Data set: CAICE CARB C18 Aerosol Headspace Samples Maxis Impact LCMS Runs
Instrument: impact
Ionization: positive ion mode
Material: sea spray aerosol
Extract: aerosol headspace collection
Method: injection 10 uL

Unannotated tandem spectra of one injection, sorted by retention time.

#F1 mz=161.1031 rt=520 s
67.0803 9
116.0144 7
118.0509 14
119.0625 23
132.0667 24
144.1786 10
145.0756 100
146.0833 45
147.1031 11
148.1091 10

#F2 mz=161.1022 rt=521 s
85.8710 7
118.0531 10
119.0617 8
120.0741 8
131.0597 14
132.0674 15
145.0766 100
146.0827 19
147.0835 8
159.0935 10

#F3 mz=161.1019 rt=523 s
118.0689 13
119.0606 24
132.0697 18
137.1761 12
138.8488 14
143.0607 12
145.0226 17
145.0759 100
146.0827 39
147.0814 12

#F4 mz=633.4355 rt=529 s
104.9943 59
107.0810 48
222.9649 57
291.2388 50
304.9654 100
344.9957 62
402.9237 58
434.1582 51
469.2734 50
499.0902 52

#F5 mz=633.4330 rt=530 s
104.9944 96
128.9461 89
131.0709 87
254.1403 89
266.8957 100
291.9555 100
307.8749 89
342.8090 87
371.0328 87
552.0992 91

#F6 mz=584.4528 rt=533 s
104.9924 58
175.0285 57
177.0575 63
184.8927 54
211.9910 58
282.2786 100
301.9305 52
337.0056 55
479.0078 52
582.3895 53

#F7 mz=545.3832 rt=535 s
106.9702 66
187.0162 100
222.9731 54
228.9833 88
260.0073 55
320.9174 69
387.1626 62
403.1917 55
485.1822 58
516.3508 74

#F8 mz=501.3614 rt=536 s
136.1092 52
142.9467 47
172.0241 47
176.0536 50
184.8938 49
186.9902 100
339.1084 50
353.0956 49
383.0886 49
462.9763 49

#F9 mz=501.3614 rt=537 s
102.0969 54
104.9926 54
184.8904 65
184.9796 58
186.9955 100
222.9584 58
255.0674 56
281.0510 65
351.0026 66
443.2980 55

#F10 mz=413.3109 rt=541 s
133.0731 70
147.1160 70
205.2075 67
231.1956 68
251.1329 72
255.0418 99
348.3213 67
371.1570 88
372.1681 100
374.7621 88

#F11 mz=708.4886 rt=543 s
439.1975 23
440.2073 18
495.2652 78
496.2708 61
551.3272 100
552.3275 77
607.3924 88
608.4008 60
663.4600 97
664.4545 30

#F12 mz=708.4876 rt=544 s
440.2112 25
495.2690 84
496.2688 26
551.3286 100
552.3251 36
607.3923 63
608.3994 27
663.4446 74
664.4619 20
665.4587 22

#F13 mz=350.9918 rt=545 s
104.9913 100
105.9956 11
164.9213 10
184.8892 31
185.8937 16
186.8914 10
186.9963 74
235.0173 10
271.1060 10
277.1145 10

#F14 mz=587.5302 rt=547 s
141.0628 64
159.0761 100
163.1155 77
172.9853 63
175.0300 60
178.0409 69
188.9713 61
336.9258 81
474.2028 76
585.5255 63

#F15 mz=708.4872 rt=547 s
228.9842 42
439.1980 34
495.2704 75
496.2731 37
551.3321 86
552.3272 39
607.3948 90
608.3959 50
663.4533 100
664.4572 90

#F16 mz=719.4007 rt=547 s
104.9967 29
125.8647 29
159.0771 28
228.9799 100
269.0104 26
300.2403 26
441.2429 30
472.9117 28
533.8258 28
565.0674 33

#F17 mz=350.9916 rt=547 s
104.9905 76
184.8911 26
186.9965 100
189.1436 12
235.0365 15
246.9580 12
268.9933 27
270.0297 14
278.1050 16
344.7123 12

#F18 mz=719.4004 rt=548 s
128.9488 28
228.9850 100
257.1168 31
389.8399 32
392.9887 54
408.9503 29
441.2454 38
469.8521 31
495.2562 32
598.0528 29

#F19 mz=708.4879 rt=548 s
378.9702 16
495.2681 88
496.2674 39
497.2523 14
551.3311 65
552.3373 29
607.3946 92
608.3969 22
663.4552 100
664.4510 31

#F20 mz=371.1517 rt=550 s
152.1490 56
228.9879 50
229.0330 64
237.0256 49
240.1648 44
251.0311 48
300.1199 43
368.4305 100
369.1288 58
369.4250 54

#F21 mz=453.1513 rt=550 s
115.9588 7
226.8740 7
284.0930 10
295.2137 8
311.2873 7
325.1352 9
334.8960 8
369.2931 8
371.1637 100
372.1720 56

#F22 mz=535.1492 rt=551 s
184.8932 14
186.9993 9
228.9848 8
261.1761 9
269.0048 15
282.2822 7
299.3074 8
371.1627 100
372.1656 21
408.9586 8

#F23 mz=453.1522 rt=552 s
156.1312 13
197.1105 8
204.0839 10
210.0270 9
250.8829 9
257.0753 8
363.2834 9
369.2928 9
371.1643 100
372.1672 15

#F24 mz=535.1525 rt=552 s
128.9533 10
250.8860 11
272.7717 11
281.2961 11
292.9559 10
371.1638 100
372.1687 25
373.1587 15
374.1543 11
411.1570 11

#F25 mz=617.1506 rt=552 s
104.9893 19
228.9817 21
343.3954 22
360.6955 22
371.1663 100
372.1667 43
373.1639 21
523.2059 19
540.0032 20
615.5745 78

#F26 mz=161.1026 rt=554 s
103.8809 7
119.0625 16
120.0732 9
132.0671 12
133.0847 8
135.0950 8
145.0768 100
146.0496 7
146.0837 27
147.0884 15

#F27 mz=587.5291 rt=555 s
104.9915 67
133.1055 58
175.0343 78
228.9820 67
259.1075 76
371.1595 66
485.1964 65
584.3511 58
584.3923 100
585.5219 62

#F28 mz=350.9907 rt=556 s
103.1022 11
104.9917 100
170.0971 11
184.8885 19
184.9857 16
186.9968 40
187.0248 19
198.0864 12
269.0023 20
329.0124 11

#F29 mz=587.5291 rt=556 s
104.9927 86
182.9003 65
187.9559 64
253.9858 72
262.9768 100
408.9547 62
425.2437 83
529.4384 63
578.1756 62
585.5301 70

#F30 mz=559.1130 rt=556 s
129.9876 55
204.8092 56
224.0616 69
228.9845 100
269.0060 87
282.0522 79
284.0529 57
287.0078 62
299.0771 57
371.1694 63

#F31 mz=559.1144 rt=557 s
209.0292 49
223.0662 100
228.9840 51
283.0510 62
299.0664 65
301.0628 54
355.0740 85
356.0648 65
356.0768 75
357.0718 85

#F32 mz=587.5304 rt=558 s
104.9926 100
141.0746 29
145.0228 30
149.0181 30
175.0314 36
200.9709 33
299.1799 43
304.0217 30
371.1677 42
470.8700 30

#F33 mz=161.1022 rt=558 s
73.9572 7
115.0312 7
117.0578 8
119.0554 7
132.0675 19
134.0776 10
144.0783 9
145.0773 100
146.0833 33
147.0807 9

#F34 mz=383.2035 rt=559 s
93.0685 6
104.9906 13
139.0365 6
160.1223 9
187.0055 7
219.0061 6
301.2119 100
302.2175 15
345.2147 6
381.1646 6

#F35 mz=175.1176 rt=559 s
119.0615 38
131.0613 31
132.0680 100
145.0764 16
146.0816 16
157.0770 36
159.0934 24
160.0987 22
162.1012 17
173.1086 36

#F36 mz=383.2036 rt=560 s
112.0731 10
183.0053 10
203.8967 10
235.0277 8
255.1457 8
291.1620 10
301.1682 8
301.2137 100
302.2119 22
336.3461 8

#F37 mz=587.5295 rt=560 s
141.0700 78
235.0917 60
251.1416 100
339.1760 64
344.9823 60
365.1928 65
440.2640 60
539.4188 64
543.1558 76
572.3141 64

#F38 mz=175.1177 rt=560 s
93.8954 11
122.0611 10
131.0600 64
132.0674 100
133.0727 30
144.0666 10
145.0760 25
147.0946 13
157.0822 11
173.1091 18

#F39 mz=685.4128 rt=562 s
169.1468 76
267.0255 72
269.0016 100
335.9706 78
355.0044 69
357.1646 72
507.2731 72
581.3934 73
605.3931 73
628.4203 70

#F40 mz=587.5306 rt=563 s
104.9968 91
182.9031 79
235.9859 84
411.1655 91
449.3143 80
453.3403 82
510.8445 84
544.1492 80
584.5671 82
585.5392 100

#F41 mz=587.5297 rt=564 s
163.1637 67
177.0553 63
182.0408 76
186.9921 100
227.0002 71
283.0551 73
342.9464 69
378.9590 83
402.3064 71
425.2889 65

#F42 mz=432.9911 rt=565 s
104.9909 69
105.9957 12
129.9899 14
166.9195 14
184.8923 17
184.9772 12
185.8883 13
186.9953 100
269.0020 16
403.1967 11

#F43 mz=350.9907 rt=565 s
104.9915 100
105.0237 11
123.0077 11
131.0737 13
142.9351 11
184.8878 69
186.9949 38
188.0085 11
231.0450 11
268.9977 16

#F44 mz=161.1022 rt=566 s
51.9721 17
61.9990 12
118.0476 15
119.0587 24
131.0577 19
133.0710 14
145.0778 100
145.1122 18
146.0833 45
147.1066 12

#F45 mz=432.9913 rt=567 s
104.9895 58
105.9956 9
184.8880 22
186.9969 100
187.9994 8
198.1393 10
268.9992 24
288.8284 9
289.8852 9
430.3353 8

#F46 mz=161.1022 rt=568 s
92.0487 7
118.0510 16
119.0636 10
131.0641 16
132.0682 6
134.0983 8
145.0748 100
146.0845 28
147.8793 7
148.1049 7

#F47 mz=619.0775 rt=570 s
186.9915 68
268.9974 66
270.0071 68
351.9674 58
379.2262 53
455.9804 63
540.0046 89
615.5951 100
616.5934 56
617.5529 75

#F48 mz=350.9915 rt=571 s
104.9912 100
124.0243 10
184.8862 43
184.9839 20
186.9982 63
215.1388 12
225.8810 12
253.0390 11
268.9973 37
304.2474 12

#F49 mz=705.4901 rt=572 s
439.2034 16
495.2679 93
496.2693 18
551.3282 98
552.3350 32
607.3909 100
608.3932 24
663.4566 95
664.4588 20
665.4572 14

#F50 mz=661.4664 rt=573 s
177.1174 35
184.8800 30
187.0168 29
254.0274 29
383.1348 46
439.2105 41
495.2744 100
551.3270 64
552.3273 41
607.3942 45

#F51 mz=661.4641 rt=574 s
186.9972 75
197.9663 41
228.9809 69
268.9981 89
384.3752 43
439.2064 53
440.2156 43
495.2631 100
496.2774 53
511.2859 41

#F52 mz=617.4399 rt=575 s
204.9888 15
254.9347 15
269.0053 20
287.9342 17
371.1670 20
375.3487 15
391.0237 18
468.7290 16
615.5898 100
615.6486 16

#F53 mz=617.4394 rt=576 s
186.9954 20
268.9921 21
346.7874 14
371.1634 25
393.9743 15
415.0339 15
532.3940 15
540.0213 23
615.3984 18
615.5871 100

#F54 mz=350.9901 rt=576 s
104.8746 12
104.9933 100
107.9662 10
164.9266 11
182.8925 11
184.8928 29
186.9968 92
268.9963 13
291.1588 11
349.2581 10

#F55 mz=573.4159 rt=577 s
184.8892 53
243.8452 65
266.8923 100
300.8303 64
301.2167 59
398.2882 56
439.4467 58
441.1993 56
484.3208 55
495.3455 61

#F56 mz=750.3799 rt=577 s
244.9562 9
268.9998 15
331.1476 11
476.9964 10
686.4415 9
709.3818 100
710.3828 59
711.3782 59
712.3857 34
713.3808 14

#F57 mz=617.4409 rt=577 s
186.9950 32
225.2689 19
295.2892 20
308.9902 18
325.0352 21
349.8565 22
371.1709 28
475.9879 22
548.9939 18
615.5776 100

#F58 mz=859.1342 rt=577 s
129.9877 100
244.9593 77
271.9681 96
359.0551 77
451.0444 86
490.0620 93
553.5322 75
557.9905 88
592.8007 84
845.1270 82

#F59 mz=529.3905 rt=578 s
129.9855 84
186.9868 96
259.0085 100
286.9968 91
359.1608 88
365.2274 84
366.8101 93
379.1956 82
386.1870 86
443.3031 82

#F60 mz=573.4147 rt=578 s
184.8965 70
187.0032 81
214.9933 77
229.0695 73
244.9618 69
266.8896 70
325.8613 75
363.1023 67
477.9701 100
571.8343 73

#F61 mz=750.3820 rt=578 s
132.0043 9
161.1156 10
299.0086 9
679.2086 9
685.4418 9
709.3859 100
710.3811 46
711.3878 49
712.3925 15
747.5027 9

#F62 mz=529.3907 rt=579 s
145.0758 67
161.1124 59
181.0844 64
184.8890 100
221.1601 58
237.8748 56
272.2045 73
287.1653 55
386.1862 58
526.1909 55

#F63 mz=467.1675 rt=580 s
104.9905 10
193.0365 14
242.9561 11
244.8412 10
284.1003 9
301.2151 25
302.2152 10
385.1811 100
386.1840 30
387.1711 13

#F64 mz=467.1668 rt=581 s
100.8590 14
153.0681 15
184.8910 15
255.1060 14
301.2126 21
385.1807 100
386.1827 49
387.1754 22
427.0052 16
446.2681 16

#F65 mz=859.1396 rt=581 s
266.8860 76
273.0647 76
287.2832 100
581.1016 81
614.9644 81
673.0088 75
790.4227 80
802.5000 97
846.7006 81
856.6185 90

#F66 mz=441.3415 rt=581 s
173.1034 82
175.0160 88
182.8952 94
184.8886 90
205.8894 82
279.9757 90
302.8173 84
387.1676 88
436.9576 90
438.2347 100

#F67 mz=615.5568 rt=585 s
104.9918 54
184.8893 54
186.9975 76
226.8752 63
311.3239 56
329.3982 61
330.3590 56
491.3743 56
530.4271 64
613.5462 100

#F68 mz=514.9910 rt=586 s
85.0420 15
104.9917 37
125.1008 16
184.8910 20
186.9966 100
217.0888 14
266.8884 24
269.0003 31
269.9451 14
384.2913 23

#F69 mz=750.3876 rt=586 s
346.1394 8
415.0498 8
480.9480 8
627.1251 9
686.4268 9
709.3837 100
710.3931 45
711.3787 64
712.3837 18
747.5355 9

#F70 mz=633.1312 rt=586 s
223.0684 28
224.0702 27
225.0563 30
281.0590 24
283.0500 23
355.0716 63
356.0727 67
357.0706 100
358.0719 27
373.1008 40

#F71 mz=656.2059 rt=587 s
211.0223 100
285.0390 30
467.1033 86
468.1060 47
469.1035 38
541.1210 96
542.1254 36
543.1229 32
615.1387 30
616.1379 30

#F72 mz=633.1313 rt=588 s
223.0660 62
225.0567 64
283.0526 47
285.0124 51
343.0236 45
355.0703 68
356.0743 87
357.0688 100
358.0725 74
373.0991 46

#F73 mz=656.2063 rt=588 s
211.0215 47
285.0424 34
433.0774 20
467.1038 100
468.1043 52
469.1036 29
541.1210 66
542.1176 35
543.1232 30
615.1428 37

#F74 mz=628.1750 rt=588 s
223.0652 48
225.0457 19
267.0020 31
281.0527 32
285.0118 41
299.0640 30
355.0725 100
356.0726 42
357.0684 16
371.1046 20

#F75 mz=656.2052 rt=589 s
211.0204 67
467.1024 63
468.1167 35
469.1046 24
541.1183 100
542.1206 24
543.1207 24
576.3886 25
615.1411 26
653.4894 29

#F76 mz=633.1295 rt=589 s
287.0023 40
355.0645 46
356.0690 36
357.0721 99
358.0695 38
385.1730 73
545.4003 68
546.4198 44
631.3398 28
631.4354 100

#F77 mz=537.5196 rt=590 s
184.8878 10
254.2492 12
281.2945 11
282.2810 100
282.3132 14
283.2794 11
284.2833 14
299.3095 24
371.1602 13
372.3645 10

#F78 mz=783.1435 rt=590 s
92.0507 40
118.1427 41
119.0572 69
122.0931 100
355.0774 41
356.0673 39
373.1631 45
541.1429 39
701.0492 44
742.4597 40

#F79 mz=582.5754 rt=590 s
281.2013 8
281.2964 28
282.2835 100
283.2862 23
283.3285 6
285.2911 8
299.3078 40
300.3101 11
537.5330 25
538.5378 10

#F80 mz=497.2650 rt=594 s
129.9899 18
213.1020 17
223.1368 19
294.7733 22
306.1339 26
385.1599 19
441.2151 100
452.1261 19
472.3475 18
495.3631 17

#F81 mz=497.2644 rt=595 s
184.8922 16
186.9992 15
226.8801 13
235.0565 18
385.1518 13
430.7726 12
441.2177 100
441.3156 12
442.2190 38
443.2411 19

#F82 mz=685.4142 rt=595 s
212.1477 2
215.1299 2
349.8336 2
383.1354 3
519.2626 100
520.2640 48
521.2722 7
601.2632 4
683.2549 3
683.4108 3

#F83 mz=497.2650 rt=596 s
162.9049 27
184.9338 29
186.1771 27
230.1630 25
253.0675 28
269.0211 28
357.1532 25
375.2094 27
441.2180 100
442.2155 36

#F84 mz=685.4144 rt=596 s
223.0654 6
299.0591 6
355.0676 5
400.9913 5
440.2430 4
519.2640 100
520.2672 28
521.2695 7
522.2772 5
682.4136 6

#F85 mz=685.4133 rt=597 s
137.0717 6
343.0276 6
355.0688 9
356.0680 6
519.2609 100
520.2660 37
521.2618 9
603.4738 6
683.4396 7
683.5113 9

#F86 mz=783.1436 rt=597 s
119.0598 68
119.0870 39
122.0964 46
283.0318 39
283.0585 47
300.0650 58
329.8750 45
356.0757 59
519.2662 100
554.3605 37

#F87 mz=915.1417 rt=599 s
148.0706 82
149.0450 88
239.0907 90
341.0159 78
344.9972 75
356.0815 77
415.0364 100
642.1036 75
650.9927 75
862.1386 73

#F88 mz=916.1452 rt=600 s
99.9483 76
184.8879 83
285.0023 74
288.9809 100
346.7798 70
466.3292 73
639.0786 70
750.2231 95
753.0831 80
754.1063 85

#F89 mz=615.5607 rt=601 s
305.1712 77
369.0033 74
372.1714 100
386.9134 71
497.2968 69
532.8627 69
533.2667 64
560.3033 84
612.4078 81
612.4521 86

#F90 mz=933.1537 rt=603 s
186.9898 82
361.0367 80
464.9526 72
535.9984 72
703.2111 89
711.0002 75
723.0129 80
764.8544 100
768.1137 74
914.9805 75

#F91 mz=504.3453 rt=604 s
184.8908 9
235.0534 22
291.1160 36
292.1175 13
347.1791 100
348.1839 34
403.2422 29
404.2422 12
459.2997 13
502.3898 9

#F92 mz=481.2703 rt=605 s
173.0223 93
185.8926 87
187.0032 100
225.9142 80
253.1059 83
269.1357 81
282.2798 94
284.8247 81
331.1153 85
478.3311 85

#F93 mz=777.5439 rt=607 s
119.0582 100
168.9789 55
179.1231 65
184.8961 48
215.1394 44
253.9896 43
317.0688 49
353.3062 57
686.8754 51
705.5070 51

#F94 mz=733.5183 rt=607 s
186.9926 100
371.1652 75
448.1149 63
509.3143 72
541.2922 68
560.5310 66
575.9988 65
591.3434 66
649.4319 65
651.0375 75

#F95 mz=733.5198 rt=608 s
169.9755 91
184.8978 86
246.9650 74
265.1058 76
287.1757 81
394.9780 100
415.2288 76
579.2964 79
716.9726 88
724.0827 86

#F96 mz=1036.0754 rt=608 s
225.0424 86
299.9209 98
443.9234 90
473.9705 100
493.0034 98
538.9813 90
582.4116 96
587.8762 100
925.4164 88
1018.8529 86

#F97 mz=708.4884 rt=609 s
439.2038 33
495.2678 100
496.2737 29
551.3304 95
552.3380 45
607.3936 95
608.3965 41
663.4530 79
664.4568 59
665.4576 20

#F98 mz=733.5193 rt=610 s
109.0705 100
187.0060 96
242.8447 85
355.0800 85
405.1805 94
581.4089 87
582.4163 87
615.5599 88
671.1895 87
730.3568 87

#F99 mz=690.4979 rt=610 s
137.0672 30
175.0424 29
287.0004 31
340.1540 29
648.0339 30
651.2321 30
686.4488 30
687.4403 66
687.5609 38
688.4400 100

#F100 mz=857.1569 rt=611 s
137.1393 67
147.0706 65
275.2045 100
281.0615 67
300.0755 86
341.0087 90
350.8169 71
373.0673 84
431.0747 75
840.6124 73
